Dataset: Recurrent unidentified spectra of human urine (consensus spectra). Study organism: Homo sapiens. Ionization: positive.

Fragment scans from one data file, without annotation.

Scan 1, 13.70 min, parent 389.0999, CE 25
w, below 10%: m/z 121.0287 213.1026 288.0141 349.0309 351.0173 378.0102
m, 10-30%: m/z 239.0347 306.0248 320.0043
s, 30-70%: m/z 314.0667 331.0201 361.0307
vs, above 70% of base peak: m/z 350.0148

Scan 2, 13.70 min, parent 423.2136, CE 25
w, below 10%: m/z 247.0964 247.1316
m, 10-30%: m/z 423.2159
vs, above 70% of base peak: m/z 247.1811

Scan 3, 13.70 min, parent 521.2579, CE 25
w, below 10%: m/z 82.0127 87.8705 93.9433 178.2283 236.8327 274.1113 302.0081 327.1252 345.1362 346.9670 349.9361 356.1458 391.6630 482.3971 487.5802 489.2100
vs, above 70% of base peak: m/z 521.2575

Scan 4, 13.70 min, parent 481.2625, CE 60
w, below 10%: m/z 50.0000 51.9426 56.9647 70.0650 94.8954 111.0416 133.0923 137.0592 140.0805 144.0444 146.1389 178.2270 186.0596 236.8675 320.8146 376.3442 458.9066
vs, above 70% of base peak: m/z 481.2620

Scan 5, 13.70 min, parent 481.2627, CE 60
w, below 10%: m/z 56.9647 70.0652 121.1127 135.0437 140.0091 147.0555 162.9323 283.6959 305.1671 350.3094 361.0302 442.5191 465.3419 475.8148
vs, above 70% of base peak: m/z 481.2623

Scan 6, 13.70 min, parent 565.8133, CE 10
w, below 10%: m/z 50.9518 68.0160 86.0965 91.9018 93.0309 152.1138 159.1137 193.1020 213.8954 300.1907 345.2151 472.7619 473.2654 493.4012 500.2848 536.9991
m, 10-30%: m/z 187.1077 246.1452 499.7858
s, 30-70%: m/z 133.0611
vs, above 70% of base peak: m/z 565.8129

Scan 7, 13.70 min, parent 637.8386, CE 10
w, below 10%: m/z 58.9239 101.0090 120.0096 133.0609 161.2025 178.2286 248.8446 252.9954 262.9019 304.0931 313.1501 331.1606 345.2126 370.6681 377.7937 444.2452 467.2015 493.3837 510.1728 515.2690 534.6949 546.6804 558.3163 571.8133 572.3121 633.7593
m, 10-30%: m/z 246.1449
vs, above 70% of base peak: m/z 637.8380

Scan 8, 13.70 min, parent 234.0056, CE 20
w, below 10%: m/z 210.9519 228.9799 229.0005
m, 10-30%: m/z 84.0810 210.9696 234.0061
vs, above 70% of base peak: m/z 210.9901

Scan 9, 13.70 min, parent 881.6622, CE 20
w, below 10%: m/z 86.0965 163.8414 167.0341 179.0340 227.1394 233.7649 272.1615 275.0959 292.1219 331.3801 334.7366 387.9276 458.3111 482.1106 582.5909 637.3557 656.7016 657.1930 657.2603 717.9545
m, 10-30%: m/z 178.2142 186.0764 204.0869 242.1500 292.1027 400.2186
vs, above 70% of base peak: m/z 274.0927

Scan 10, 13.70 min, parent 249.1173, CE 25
w, below 10%: m/z 89.0598 161.0649 174.0726 183.0780 193.1226 196.0858 205.0911 207.0542 233.0699
s, 30-70%: m/z 227.1042
vs, above 70% of base peak: m/z 249.1173

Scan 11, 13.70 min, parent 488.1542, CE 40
vs, above 70% of base peak: m/z 312.1213

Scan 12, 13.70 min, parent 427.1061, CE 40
w, below 10%: m/z 58.0652 84.0810 146.9740 151.0206 155.0157 168.9948 176.9846 179.0161 195.0108 199.0642 213.0213 217.0159 223.0056 241.0746 251.1176
m, 10-30%: m/z 141.0003 158.9740 215.0368 241.1553
s, 30-70%: m/z 197.0266 199.0055 259.0268
vs, above 70% of base peak: m/z 241.0163

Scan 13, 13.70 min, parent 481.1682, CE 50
w, below 10%: m/z 291.1114 365.1474
m, 10-30%: m/z 56.9642 145.0168 203.0588 221.0692 251.0797 321.1225 423.1540
s, 30-70%: m/z 133.0168 137.0593 139.0386 163.0274 177.0432 189.0432 207.0536 247.0851 277.0956
vs, above 70% of base peak: m/z 233.0695

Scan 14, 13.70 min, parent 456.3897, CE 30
w, below 10%: m/z 55.9535 142.9353 152.0789 185.1299 195.0767 223.1560 236.7288 268.7878 270.8134 281.0466 291.7584 357.3886 403.1163 407.3584
m, 10-30%: m/z 212.0706 262.1436 280.1538 281.1003 325.1503 385.1095
s, 30-70%: m/z 203.1069 269.1606
vs, above 70% of base peak: m/z 110.0715 280.0971

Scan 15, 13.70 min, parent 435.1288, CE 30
vs, above 70% of base peak: m/z 259.0964

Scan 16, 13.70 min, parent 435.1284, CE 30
vs, above 70% of base peak: m/z 259.0963

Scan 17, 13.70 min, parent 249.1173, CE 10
w, below 10%: m/z 226.0191 227.1045 231.1019
vs, above 70% of base peak: m/z 249.1173

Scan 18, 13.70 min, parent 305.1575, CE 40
w, below 10%: m/z 84.9598
vs, above 70% of base peak: m/z 305.1574

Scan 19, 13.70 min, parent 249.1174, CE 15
w, below 10%: m/z 193.1225 226.0187 227.1042 231.1019
vs, above 70% of base peak: m/z 249.1173

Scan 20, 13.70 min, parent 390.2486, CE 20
w, below 10%: m/z 60.0799 85.0275 144.1010 147.1161 149.0226 165.1267 175.1111 193.1217 196.0359 211.1324 214.0941 229.1429 267.1586 271.1538 295.1537 313.1643 315.0690 372.0690 372.2377
vs, above 70% of base peak: m/z 390.2485

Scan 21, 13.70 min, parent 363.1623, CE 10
w, below 10%: m/z 363.1085
vs, above 70% of base peak: m/z 363.1623

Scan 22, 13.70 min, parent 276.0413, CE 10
w, below 10%: m/z 276.1580
vs, above 70% of base peak: m/z 276.0414

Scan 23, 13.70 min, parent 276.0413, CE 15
w, below 10%: m/z 271.0491
vs, above 70% of base peak: m/z 276.0413

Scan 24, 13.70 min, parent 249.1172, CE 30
w, below 10%: m/z 89.0598 174.0726 189.0437 193.1225 196.0857 207.0542
m, 10-30%: m/z 161.0648 183.0779 233.0698
s, 30-70%: m/z 205.0910
vs, above 70% of base peak: m/z 227.1041 249.1172

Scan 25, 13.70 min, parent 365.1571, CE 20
w, below 10%: m/z 143.0857 189.0526 189.0892 199.0215 283.1362 305.0671 312.9323 324.0385
vs, above 70% of base peak: m/z 365.1575

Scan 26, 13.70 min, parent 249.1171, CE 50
w, below 10%: m/z 91.0542 117.0385 143.0016 143.0856 152.0594 164.0312 174.0727
m, 10-30%: m/z 56.9649 100.9910 126.0438 137.0121 145.0173 181.0384 183.0778 198.0242
s, 30-70%: m/z 119.0016 139.0516 161.0648 189.0436 207.0541 233.0697
vs, above 70% of base peak: m/z 163.0278

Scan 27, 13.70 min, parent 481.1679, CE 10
w, below 10%: m/z 305.1017
vs, above 70% of base peak: m/z 481.1676

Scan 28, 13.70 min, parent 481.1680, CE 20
w, below 10%: m/z 305.1016
vs, above 70% of base peak: m/z 481.1677

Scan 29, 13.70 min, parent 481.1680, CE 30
w, below 10%: m/z 137.0591 139.0384 379.1275
m, 10-30%: m/z 423.1582
vs, above 70% of base peak: m/z 481.1677

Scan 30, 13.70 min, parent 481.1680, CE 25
w, below 10%: m/z 423.1602
vs, above 70% of base peak: m/z 481.1675

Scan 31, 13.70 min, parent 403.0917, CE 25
w, below 10%: m/z 209.1537 297.0651 315.0756 343.0704
m, 10-30%: m/z 227.0593 287.0803
s, 30-70%: m/z 263.0805
vs, above 70% of base peak: m/z 245.0699

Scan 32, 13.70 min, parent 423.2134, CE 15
w, below 10%: m/z 247.1313 401.0423
m, 10-30%: m/z 247.0957
s, 30-70%: m/z 423.2130
vs, above 70% of base peak: m/z 247.1808

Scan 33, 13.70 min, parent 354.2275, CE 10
w, below 10%: m/z 179.0696
vs, above 70% of base peak: m/z 354.2274

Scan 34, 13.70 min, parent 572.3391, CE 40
vs, above 70% of base peak: m/z 114.0664

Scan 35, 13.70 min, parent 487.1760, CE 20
w, below 10%: m/z 89.0590 103.0748 133.0853 147.0646 147.1009 163.0958 191.0910 207.1223 235.1172 279.1435 323.1696 339.2005 367.1965 397.2067 429.1708 443.2122
m, 10-30%: m/z 103.0384
vs, above 70% of base peak: m/z 487.1761

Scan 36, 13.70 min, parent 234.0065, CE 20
w, below 10%: m/z 229.0007 234.0063
m, 10-30%: m/z 210.9704
vs, above 70% of base peak: m/z 210.9903

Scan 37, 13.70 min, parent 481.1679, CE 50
w, below 10%: m/z 119.0009 137.0116 174.0432 189.0430 204.0536 218.0695 225.0641 230.0694 274.0958 335.1378
m, 10-30%: m/z 56.9642 133.0167 247.0848 291.1110 321.1219 365.1481 423.1533
s, 30-70%: m/z 151.0272 163.0272 177.0429 181.0379 195.0535 221.0692 233.0692 265.0956 277.0956
vs, above 70% of base peak: m/z 207.0535 251.0798

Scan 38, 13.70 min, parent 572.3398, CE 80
vs, above 70% of base peak: m/z 114.0663

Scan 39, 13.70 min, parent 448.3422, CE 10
w, below 10%: m/z 448.0788 448.1197
vs, above 70% of base peak: m/z 448.3419

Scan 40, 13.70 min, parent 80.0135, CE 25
w, below 10%: m/z 56.0020 59.0024 74.9755 77.0388
m, 10-30%: m/z 53.0388 61.0399
s, 30-70%: m/z 68.0078
vs, above 70% of base peak: m/z 56.9650 77.0131

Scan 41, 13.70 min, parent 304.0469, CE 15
w, below 10%: m/z 226.0039 261.0408 263.0146 281.0087 285.0409 286.0368
m, 10-30%: m/z 175.9882 217.0511 280.0355
s, 30-70%: m/z 218.0351 244.0143 262.0250 304.0467
vs, above 70% of base peak: m/z 200.0244 260.0570

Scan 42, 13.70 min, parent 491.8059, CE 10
w, below 10%: m/z 178.2262 185.1628 213.1579 327.2013 362.1979 385.7279 440.2862 463.1833 483.2929 486.3031
vs, above 70% of base peak: m/z 491.8054

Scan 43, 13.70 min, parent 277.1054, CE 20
w, below 10%: m/z 70.0291 163.0282 172.0761 189.0440 189.1026 191.9960 207.0542 211.9882 212.9919 213.0073 217.0976 230.9804 231.1389 231.1751 235.1694 236.0015 236.9836 241.1236 245.0925 251.0807 253.9964 254.0339 259.1162 259.1339
m, 10-30%: m/z 212.9699 233.0701 235.9858
vs, above 70% of base peak: m/z 277.1063

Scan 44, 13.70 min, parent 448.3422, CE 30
w, below 10%: m/z 273.0747 273.1084 273.1673 405.0897
vs, above 70% of base peak: m/z 448.3421

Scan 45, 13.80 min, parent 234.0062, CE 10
w, below 10%: m/z 210.9511 210.9688 211.0639 223.9037 229.0009
s, 30-70%: m/z 210.9901
vs, above 70% of base peak: m/z 234.0060

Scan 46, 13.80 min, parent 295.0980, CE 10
w, below 10%: m/z 90.0200 102.9894 127.1341 162.9918 178.2252 182.9597 188.8296 231.1388 240.7768 249.7870 267.0558 271.8669 271.8846 272.8816 277.1440 277.1800 277.2174 280.9189
m, 10-30%: m/z 232.1074
vs, above 70% of base peak: m/z 295.0981

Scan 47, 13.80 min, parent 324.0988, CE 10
w, below 10%: m/z 55.0695 83.0751 99.9357 220.2711 264.1250 278.1004 280.0386 301.0320 301.0755 301.0967 306.1003 320.9195
s, 30-70%: m/z 249.0663
vs, above 70% of base peak: m/z 324.0993

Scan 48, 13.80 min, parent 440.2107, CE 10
w, below 10%: m/z 122.0273 301.1799
vs, above 70% of base peak: m/z 440.2105

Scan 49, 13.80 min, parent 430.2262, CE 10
w, below 10%: m/z 97.0326 134.9954 163.8953 218.9897 254.0858 273.1838 291.1959 329.1016 357.3118
vs, above 70% of base peak: m/z 430.2264

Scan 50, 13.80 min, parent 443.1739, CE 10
w, below 10%: m/z 80.9617 82.0395 86.9636 102.8605 109.9130 139.1463 159.8684 263.0833 265.0565 267.0849 267.1210 274.7130 285.1013 327.1104 328.1859 379.7019 383.1008 384.0879
vs, above 70% of base peak: m/z 443.1732

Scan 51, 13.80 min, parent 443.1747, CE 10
w, below 10%: m/z 67.0280 89.8699 147.9944 152.9638 172.8323 205.1990 246.7672 256.2399 263.9053 265.0562 267.0864 267.1210 299.8204 305.1531 324.9119 327.1121 328.1869 383.1020
vs, above 70% of base peak: m/z 443.1737
